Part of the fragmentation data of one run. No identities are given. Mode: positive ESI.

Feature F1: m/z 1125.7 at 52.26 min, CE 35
996.7,7
1066.6,58
1067.6,100
1106.7,13
1107.7,25

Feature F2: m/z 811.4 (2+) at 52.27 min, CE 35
666.1,11
680.1,40
681.0,9
722.3,5
723.1,11
736.6,100
737.5,21
788.1,18
793.2,7
794.1,5
1065.6,6
1066.5,5
1164.5,17
1165.6,14
1221.6,6
1222.6,5

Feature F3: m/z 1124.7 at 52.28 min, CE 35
994.5,8
995.7,7
1065.7,100
1066.6,87
1105.7,22
1106.6,22

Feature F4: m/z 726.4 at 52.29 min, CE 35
285.1,7
287.3,6
305.3,7
325.1,6
330.1,8
411.4,6
413.2,4
417.5,8
439.4,6
453.2,11
524.5,5
529.4,11
530.3,7
531.5,6
543.3,5
584.5,7
608.7,52
609.5,100
621.7,18
681.0,22
682.7,5
707.4,29
708.6,15
709.8,4

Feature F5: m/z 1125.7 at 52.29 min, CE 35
995.7,8
996.8,5
1065.9,10
1066.7,100
1067.6,72
1096.6,4
1106.6,24
1107.7,18

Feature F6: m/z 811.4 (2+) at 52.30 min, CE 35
666.2,17
680.1,61
681.0,12
722.7,15
728.0,6
736.4,56
737.0,100
788.2,23
789.0,7
793.6,9
801.8,5
1065.5,7
1066.5,7
1164.5,19
1165.5,20
1166.6,5
1221.6,8
1222.6,8

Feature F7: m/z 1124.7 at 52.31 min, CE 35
994.6,4
995.7,6
1038.7,4
1065.7,49
1066.6,100
1105.8,15
1106.7,23

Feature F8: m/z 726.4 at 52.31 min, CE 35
260.4,4
351.6,5
354.7,11
417.2,10
431.6,5
451.1,14
473.2,8
475.6,6
486.2,6
503.4,10
573.4,5
601.3,6
608.4,28
609.4,100
613.4,4
623.6,7
637.1,7
673.3,5
680.5,4
689.7,15
694.6,6
707.5,57
708.6,31
709.6,9
710.3,6

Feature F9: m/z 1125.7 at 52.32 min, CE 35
995.6,7
996.6,5
1066.0,14
1066.7,100
1067.7,71
1096.6,4
1106.6,27
1107.7,19

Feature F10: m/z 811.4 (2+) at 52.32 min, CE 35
666.1,11
680.1,41
681.0,8
722.4,5
723.1,7
727.8,6
736.6,100
737.5,12
788.2,20
789.0,4
793.6,6
1065.5,6
1164.6,14
1165.6,9
1221.6,7

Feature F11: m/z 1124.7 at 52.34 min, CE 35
994.6,4
995.6,8
1038.6,4
1065.6,73
1066.6,100
1105.7,16
1106.6,24

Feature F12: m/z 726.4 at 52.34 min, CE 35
210.2,4
281.2,6
468.3,5
482.3,6
483.6,8
511.5,5
609.3,100
611.5,10
635.5,4
707.4,14
708.7,19
709.5,5

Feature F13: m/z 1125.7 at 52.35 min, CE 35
995.6,6
996.7,7
1039.7,5
1066.2,22
1066.9,96
1067.7,100
1097.7,5
1106.7,23
1107.7,31

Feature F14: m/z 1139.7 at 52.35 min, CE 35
1010.7,5
1080.9,11
1081.6,100
1121.6,41

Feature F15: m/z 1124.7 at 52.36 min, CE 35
994.6,7
995.6,6
1065.6,100
1066.6,90
1105.7,23
1106.6,25

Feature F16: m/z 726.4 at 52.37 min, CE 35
287.1,6
375.2,5
394.8,6
469.1,6
471.5,5
487.4,4
507.2,5
550.5,15
593.3,6
609.3,100
612.2,4
626.5,4
643.7,9
649.1,6
659.4,7
663.4,6
707.1,13
707.9,18
708.7,7
710.6,4

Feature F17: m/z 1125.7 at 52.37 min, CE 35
996.6,8
1065.9,8
1066.8,76
1067.7,100
1097.6,4
1106.6,11
1107.7,33

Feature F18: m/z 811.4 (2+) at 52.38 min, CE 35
666.1,13
679.8,16
680.5,39
722.8,8
723.5,5
728.1,6
736.7,100
737.5,23
788.3,19
789.1,6
793.7,10
1065.4,6
1066.5,6
1164.6,9
1165.6,13
1166.6,5
1221.7,5
1222.6,4

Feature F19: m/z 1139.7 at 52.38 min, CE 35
1081.0,11
1081.7,100
1121.6,43

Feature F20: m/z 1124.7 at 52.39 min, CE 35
994.5,6
995.6,8
1065.6,79
1066.6,100
1105.6,19
1106.6,26

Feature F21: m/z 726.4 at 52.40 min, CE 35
226.1,13
400.5,14
440.9,9
453.5,8
473.3,10
498.4,9
525.6,4
536.4,4
558.6,5
577.1,10
582.4,8
591.4,5
605.5,5
607.5,6
608.3,5
609.4,100
613.0,7
628.5,7
679.6,11
707.8,9
708.5,28
710.8,6

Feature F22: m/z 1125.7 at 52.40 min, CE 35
995.6,6
996.7,7
1066.6,87
1067.7,100
1097.7,4
1106.6,18
1107.8,29

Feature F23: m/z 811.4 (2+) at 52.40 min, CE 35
665.8,6
666.5,8
680.1,55
681.0,12
722.6,13
727.8,6
736.6,100
737.5,22
787.9,7
788.5,15
793.2,6
793.9,5
1065.5,6
1066.5,5
1164.6,14
1165.6,14
1221.6,6
1222.6,6

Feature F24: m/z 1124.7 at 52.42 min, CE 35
994.6,5
995.6,7
1065.6,65
1066.7,100
1096.7,4
1105.7,15
1106.7,26

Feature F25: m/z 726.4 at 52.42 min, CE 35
221.2,5
311.3,11
363.2,5
436.2,6
490.5,4
543.4,4
544.6,20
557.1,4
563.2,11
575.4,13
608.0,44
609.2,100
609.8,13
624.5,5
659.8,6
682.3,17
683.7,6
694.5,8
698.8,4
708.1,51
709.0,16
709.6,5

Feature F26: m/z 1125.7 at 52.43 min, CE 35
995.7,7
996.6,6
1066.6,100
1067.6,85
1106.7,22
1107.7,21

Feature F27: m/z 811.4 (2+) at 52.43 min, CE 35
665.8,4
666.5,9
680.1,44
681.0,8
723.1,11
736.7,100
737.5,17
788.1,14
788.9,4
793.3,10
794.1,5
1065.5,6
1066.5,7
1164.6,11
1165.6,13
1221.6,5
1222.5,5

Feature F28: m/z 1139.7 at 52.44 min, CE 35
1080.7,6
1081.6,100
1121.6,39

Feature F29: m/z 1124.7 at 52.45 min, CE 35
994.6,7
995.6,6
1065.7,100
1066.6,86
1105.7,23
1106.7,22

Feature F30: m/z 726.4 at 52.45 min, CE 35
248.1,9
282.1,11
302.2,5
353.3,5
371.3,6
413.0,9
437.2,4
441.3,5
471.2,10
499.1,5
531.6,8
566.5,11
592.5,6
595.3,7
608.9,100
609.5,54
656.6,8
669.7,9
670.5,5
680.3,6
682.2,28
689.7,9
705.8,15
708.0,50
